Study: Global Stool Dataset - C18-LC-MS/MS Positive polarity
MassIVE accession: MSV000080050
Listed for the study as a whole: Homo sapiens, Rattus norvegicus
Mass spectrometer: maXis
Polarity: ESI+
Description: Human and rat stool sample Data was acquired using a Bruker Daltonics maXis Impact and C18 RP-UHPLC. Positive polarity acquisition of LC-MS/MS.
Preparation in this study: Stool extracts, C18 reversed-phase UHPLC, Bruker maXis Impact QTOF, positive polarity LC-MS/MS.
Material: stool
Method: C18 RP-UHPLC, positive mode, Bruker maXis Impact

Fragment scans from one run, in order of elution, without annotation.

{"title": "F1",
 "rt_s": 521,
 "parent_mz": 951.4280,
 "peak_list": [[99.0434,0.04],[141.0535,0.13],[155.0698,1.00],[156.0728,0.09],[159.0624,0.07],[173.0798,0.26],[191.0898,0.15],[205.1062,0.14]]}

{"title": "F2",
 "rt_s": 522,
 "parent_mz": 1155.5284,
 "peak_list": [[141.0541,0.16],[155.0697,1.00],[156.0737,0.12],[159.0659,0.05],[173.0805,0.20],[191.0910,0.16],[205.1060,0.22],[299.1114,0.05],[381.1751,0.06]]}

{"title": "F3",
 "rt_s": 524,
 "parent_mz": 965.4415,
 "peak_list": [[99.0439,0.07],[125.0584,0.05],[141.0539,0.12],[155.0697,1.00],[156.0728,0.12],[159.0666,0.07],[173.0807,0.18],[191.0898,0.11],[205.1062,0.16],[470.3617,0.04]]}

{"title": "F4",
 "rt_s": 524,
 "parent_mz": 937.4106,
 "peak_list": [[99.0434,0.04],[102.0679,0.05],[109.0301,0.05],[113.0585,0.05],[125.0581,0.06],[127.0385,0.05],[127.0761,0.04],[141.0532,0.25],[155.0699,1.00],[156.0731,0.15],[159.0640,0.14],[173.0810,0.14],[191.0911,0.19],[192.0895,0.05],[205.1051,0.14],[299.1093,0.08],[331.1336,0.05],[367.1527,0.06],[381.2736,0.06]]}

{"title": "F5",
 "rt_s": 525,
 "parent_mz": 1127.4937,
 "peak_list": [[99.0453,0.05],[111.0449,0.07],[125.0596,0.05],[141.0544,0.15],[155.0700,1.00],[156.0732,0.08],[157.0767,0.05],[159.0650,0.08],[173.0810,0.26],[174.0824,0.05],[177.0749,0.07],[191.0891,0.30],[192.0954,0.05],[205.1067,0.28],[299.1111,0.07],[331.1363,0.06],[367.1582,0.10],[381.1712,0.07]]}

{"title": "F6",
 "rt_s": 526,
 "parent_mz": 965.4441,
 "peak_list": [[99.0435,0.06],[141.0537,0.17],[142.0572,0.04],[155.0702,1.00],[156.0718,0.06],[159.0648,0.09],[173.0805,0.25],[191.0905,0.14],[205.1059,0.19]]}

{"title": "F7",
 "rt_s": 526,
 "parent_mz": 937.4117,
 "peak_list": [[95.0483,0.04],[99.0453,0.05],[129.0544,0.05],[141.0545,0.24],[155.0699,1.00],[156.0743,0.14],[159.0649,0.12],[160.0663,0.04],[165.0920,0.06],[173.0792,0.13],[173.1056,0.05],[177.0751,0.06],[191.0909,0.17],[205.1051,0.14],[299.1095,0.06],[331.1371,0.05],[353.1425,0.04],[381.1742,0.07]]}

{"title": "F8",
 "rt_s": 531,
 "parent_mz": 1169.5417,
 "peak_list": [[113.0577,0.05],[125.0593,0.06],[141.0539,0.10],[155.0702,1.00],[156.0737,0.13],[159.0654,0.08],[173.0811,0.35],[191.0906,0.17],[205.1064,0.21],[331.1360,0.07],[381.1736,0.08]]}

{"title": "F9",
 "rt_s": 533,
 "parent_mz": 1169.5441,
 "peak_list": [[99.0447,0.04],[141.0549,0.08],[155.0699,1.00],[156.0726,0.10],[173.0800,0.23],[191.0907,0.18],[205.1068,0.20],[331.1360,0.05],[381.1735,0.06]]}

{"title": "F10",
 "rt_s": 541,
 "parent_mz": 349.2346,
 "peak_list": [[93.0718,0.05],[95.0563,0.16],[105.0709,0.06],[107.0924,0.05],[112.0841,0.08],[122.0699,0.09],[136.0426,0.06],[136.9366,0.06],[137.0460,0.07],[137.0953,0.17],[137.1378,0.06],[141.0563,0.06],[143.0560,0.06],[150.1017,0.07],[159.1153,0.10],[164.8776,0.07],[165.0905,1.00],[166.0938,0.05],[169.0900,0.06],[173.0494,0.06],[192.0961,0.05],[207.0957,0.09],[213.1689,0.06],[225.0905,0.06],[258.1182,0.06],[279.1338,0.07],[301.1753,0.06],[328.3156,0.06]]}

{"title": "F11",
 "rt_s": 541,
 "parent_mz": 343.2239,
 "peak_list": [[95.0477,0.09],[102.8989,0.09],[111.0445,0.09],[125.0638,0.09],[129.0655,0.08],[136.0820,0.08],[137.0599,0.12],[141.0563,0.15],[145.0598,0.08],[151.1287,0.09],[155.1257,0.08],[159.1121,0.08],[162.1275,0.08],[165.0818,0.08],[176.1487,0.08],[189.1623,0.08],[204.9524,0.08],[239.2375,0.13],[247.1869,0.08],[256.2650,0.15],[262.1287,0.11],[285.3131,0.10],[308.2990,0.09],[324.2889,0.14],[324.3235,0.13],[338.1413,0.08],[341.3535,0.11],[343.2224,1.00]]}

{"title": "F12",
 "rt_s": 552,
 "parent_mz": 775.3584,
 "peak_list": [[99.0439,0.08],[125.0583,0.08],[141.0529,0.10],[155.0700,1.00],[156.0733,0.07],[159.0643,0.11],[173.0804,0.21],[191.0890,0.08],[205.1069,0.12],[299.1163,0.05],[313.2709,0.15],[343.2219,0.12],[344.2229,0.04],[364.2789,0.07],[453.2836,0.04]]}

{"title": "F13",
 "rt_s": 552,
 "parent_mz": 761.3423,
 "peak_list": [[99.0453,0.05],[109.0292,0.05],[125.0589,0.04],[141.0556,0.14],[155.0701,1.00],[156.0723,0.10],[159.0641,0.06],[173.0789,0.23],[174.0834,0.06],[180.0962,0.05],[191.0928,0.10],[205.1045,0.08],[343.2225,0.18],[343.2569,0.04],[344.2308,0.09],[364.2863,0.04],[444.2774,0.05]]}

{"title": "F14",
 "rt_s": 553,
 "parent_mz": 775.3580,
 "peak_list": [[111.0427,0.04],[125.0598,0.05],[131.0700,0.04],[141.0565,0.09],[145.0863,0.04],[155.0694,1.00],[156.0750,0.10],[159.0686,0.10],[173.0814,0.21],[191.0922,0.09],[205.1065,0.06],[313.2704,0.06],[343.2214,0.08],[344.2303,0.04],[453.2944,0.05],[454.2908,0.06]]}

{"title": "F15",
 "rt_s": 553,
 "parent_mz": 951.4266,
 "peak_list": [[95.0503,0.05],[109.0280,0.05],[113.0605,0.05],[125.0585,0.04],[127.0405,0.04],[141.0541,0.09],[155.0696,1.00],[156.0748,0.09],[159.0652,0.11],[173.0794,0.26],[191.0916,0.21],[205.1074,0.15],[281.1021,0.04],[299.1078,0.05],[331.1395,0.06],[367.1557,0.07]]}

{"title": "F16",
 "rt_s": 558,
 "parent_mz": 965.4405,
 "peak_list": [[99.0422,0.05],[109.0275,0.04],[111.0419,0.05],[141.0537,0.18],[155.0700,1.00],[156.0749,0.16],[159.0661,0.04],[173.0793,0.27],[191.0910,0.17],[205.1078,0.23],[367.1605,0.04],[381.1702,0.06]]}

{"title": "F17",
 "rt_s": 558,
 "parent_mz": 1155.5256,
 "peak_list": [[99.0438,0.09],[125.0582,0.04],[141.0546,0.12],[155.0699,1.00],[156.0750,0.10],[159.0645,0.06],[173.0803,0.24],[174.0832,0.06],[191.0908,0.20],[205.1060,0.28],[331.1395,0.05],[367.1592,0.04],[381.1739,0.05]]}

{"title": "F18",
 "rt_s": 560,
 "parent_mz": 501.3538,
 "peak_list": [[70.0495,0.03],[110.0834,0.03],[121.1012,0.05],[138.0569,0.03],[145.1031,0.03],[147.1181,0.03],[151.0988,0.03],[173.1291,0.03],[182.1279,0.04],[202.0164,0.03],[301.2066,0.04],[321.2602,0.03],[389.3728,0.03],[392.1784,0.03],[415.3300,0.09],[416.3365,0.04],[417.3410,0.03],[432.3594,0.08],[451.2823,0.03],[459.2566,0.07],[481.3705,0.04],[483.3175,0.03],[483.3678,0.04],[486.3231,0.05],[498.3663,0.04],[499.3109,0.04],[499.3780,0.07],[501.3530,1.00]]}

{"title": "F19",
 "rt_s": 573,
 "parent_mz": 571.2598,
 "peak_list": [[93.0661,0.11],[99.0435,0.17],[110.0416,0.10],[112.0756,0.16],[113.0579,0.20],[123.1198,0.12],[127.0389,0.16],[141.0530,0.26],[155.0709,1.00],[156.0712,0.14],[159.0628,0.22],[161.0958,0.15],[162.1402,0.11],[173.0794,0.19],[177.1077,0.12],[191.0864,0.17],[209.1512,0.15],[229.1617,0.11],[245.2283,0.13],[264.2054,0.11],[274.2175,0.11],[277.2144,0.12],[301.1409,0.12],[319.2277,0.11],[336.1646,0.13],[373.1126,0.16],[487.3876,0.11],[569.3583,0.14]]}

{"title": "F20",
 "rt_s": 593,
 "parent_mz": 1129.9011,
 "peak_list": [[149.1326,0.05],[163.1480,0.04],[169.1223,0.04],[177.1637,0.04],[195.1380,0.05],[209.1539,0.05],[223.1691,0.04],[245.2260,0.04],[249.1853,0.04],[263.2003,0.05],[323.2733,0.08],[341.2844,0.24],[342.2874,0.06],[359.2975,1.00],[360.2986,0.47],[361.3013,0.05]]}

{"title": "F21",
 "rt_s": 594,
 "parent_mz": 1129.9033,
 "peak_list": [[149.1325,0.06],[163.1482,0.05],[169.1218,0.05],[177.1638,0.05],[195.1378,0.06],[209.1535,0.05],[223.1691,0.05],[245.2264,0.05],[249.1851,0.06],[263.2000,0.05],[323.2736,0.09],[341.2842,0.26],[342.2872,0.07],[359.2975,1.00],[360.2987,0.54],[361.3010,0.05]]}

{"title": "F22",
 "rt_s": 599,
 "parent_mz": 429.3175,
 "peak_list": [[111.1267,0.10],[132.1026,0.19],[137.1332,0.10],[143.0863,0.11],[147.1157,0.23],[149.1295,0.11],[150.0572,0.14],[151.0738,0.35],[159.1249,0.11],[161.1325,0.19],[165.0966,0.11],[175.1504,0.18],[177.0885,0.15],[187.1453,0.12],[189.0179,0.10],[217.0437,0.10],[253.2038,0.13],[270.1940,0.11],[271.2088,0.27],[287.1977,0.13],[289.2173,0.16],[318.1566,0.12],[324.3205,0.12],[337.2744,0.14],[400.2502,0.10],[413.2263,0.11],[427.2143,0.11],[429.3181,1.00]]}

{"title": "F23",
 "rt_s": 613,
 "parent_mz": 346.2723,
 "peak_list": [[99.0778,0.05],[109.0990,0.06],[125.9837,0.05],[128.0087,0.05],[137.0554,0.06],[142.0166,0.05],[143.0322,0.06],[151.0091,0.07],[157.0255,0.05],[159.1133,0.06],[165.0927,0.13],[166.0949,0.05],[169.1082,0.05],[170.0478,0.06],[174.0919,0.05],[189.1625,0.05],[191.1387,0.06],[238.0447,0.06],[240.1244,0.05],[249.1599,0.06],[251.0838,0.05],[254.2497,0.05],[293.1610,0.05],[307.2775,0.05],[320.2052,0.05],[332.2679,0.05],[344.3320,0.08],[346.2704,1.00]]}

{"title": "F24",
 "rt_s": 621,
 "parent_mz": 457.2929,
 "peak_list": [[109.1020,0.07],[115.0365,0.04],[137.0979,0.08],[165.0905,1.00],[166.0938,0.10],[455.3330,0.15],[457.2914,0.45]]}

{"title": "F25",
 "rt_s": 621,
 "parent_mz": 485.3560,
 "peak_list": [[89.9536,0.05],[107.0885,0.06],[121.1014,0.06],[140.0683,0.10],[146.0596,0.08],[162.0908,0.12],[165.0922,0.07],[173.0219,0.08],[184.1065,0.05],[185.1274,0.06],[188.0920,0.05],[188.1525,0.05],[192.1516,0.05],[195.1139,0.07],[205.1577,0.06],[208.0967,0.06],[216.1514,0.06],[237.1362,0.06],[243.2157,0.05],[285.2179,0.06],[321.2735,0.05],[339.2192,0.06],[369.3169,0.06],[435.3017,0.09],[470.3648,0.07],[483.3206,0.06],[483.3521,0.09],[485.3522,1.00]]}

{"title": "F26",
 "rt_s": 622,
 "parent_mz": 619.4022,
 "peak_list": [[112.0758,0.02],[119.0843,0.02],[125.9921,0.02],[140.0692,0.02],[156.0473,0.02],[199.0793,0.02],[269.9436,0.02],[287.9450,0.03],[289.9466,0.02],[319.2225,0.20],[320.2294,0.03],[321.2388,0.07],[323.2555,0.38],[329.9478,0.02],[353.9515,0.02],[393.9708,0.05],[413.9787,0.03],[414.9615,0.02],[415.9735,0.03],[455.9871,0.03],[457.9828,0.02],[475.9909,0.03],[477.9901,0.06],[540.0066,0.13],[558.0182,0.06],[561.4007,0.06],[562.4005,0.07],[619.4015,1.00]]}

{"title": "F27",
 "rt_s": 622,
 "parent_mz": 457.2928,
 "peak_list": [[137.0963,0.06],[165.0904,1.00],[166.0938,0.09],[455.3389,0.19],[457.2904,0.42]]}

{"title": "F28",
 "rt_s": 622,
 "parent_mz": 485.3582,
 "peak_list": [[90.0459,0.03],[137.1299,0.03],[138.0688,0.04],[140.0636,0.04],[144.0786,0.04],[145.1008,0.04],[162.0918,0.04],[167.0997,0.03],[208.0980,0.06],[241.1122,0.03],[259.1703,0.03],[275.2127,0.03],[280.9637,0.03],[318.1883,0.04],[321.2071,0.04],[322.2810,0.03],[339.2167,0.03],[357.2368,0.05],[358.2354,0.03],[417.2945,0.03],[435.3019,0.03],[444.3100,0.03],[453.3365,0.03],[468.3149,0.03],[470.3549,0.04],[482.3737,0.03],[483.3339,0.05],[485.3551,1.00]]}

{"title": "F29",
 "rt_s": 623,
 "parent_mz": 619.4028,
 "peak_list": [[156.0484,0.04],[184.0434,0.03],[244.1698,0.02],[284.2719,0.03],[289.9426,0.03],[290.9264,0.03],[319.2233,0.08],[320.2278,0.05],[321.2383,0.11],[323.2543,0.24],[331.9511,0.06],[344.2171,0.02],[346.2699,0.05],[352.9445,0.02],[353.9546,0.03],[393.9689,0.04],[413.9778,0.04],[415.9666,0.03],[455.9857,0.05],[457.9833,0.04],[475.9935,0.04],[477.9888,0.10],[540.0063,0.21],[541.0119,0.03],[558.0174,0.05],[561.3979,0.10],[562.3989,0.03],[619.4020,1.00]]}

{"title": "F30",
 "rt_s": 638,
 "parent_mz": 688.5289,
 "peak_list": [[171.1149,0.01],[180.1011,0.04],[299.2562,0.02],[303.1727,0.02],[304.1787,0.01],[317.2165,0.01],[321.2438,0.04],[337.2014,0.01],[353.1759,0.02],[371.1857,0.09],[372.1887,0.04],[373.1827,0.01],[373.2685,0.01],[387.3724,0.03],[389.2661,0.01],[389.2994,0.02],[391.1620,0.01],[391.2033,0.01],[391.2813,0.01],[391.3099,0.01],[393.2724,0.01],[395.2611,0.01],[399.3716,0.01],[651.4229,0.02],[670.5181,0.08],[671.5225,0.02],[672.5225,0.01],[688.5296,1.00]]}
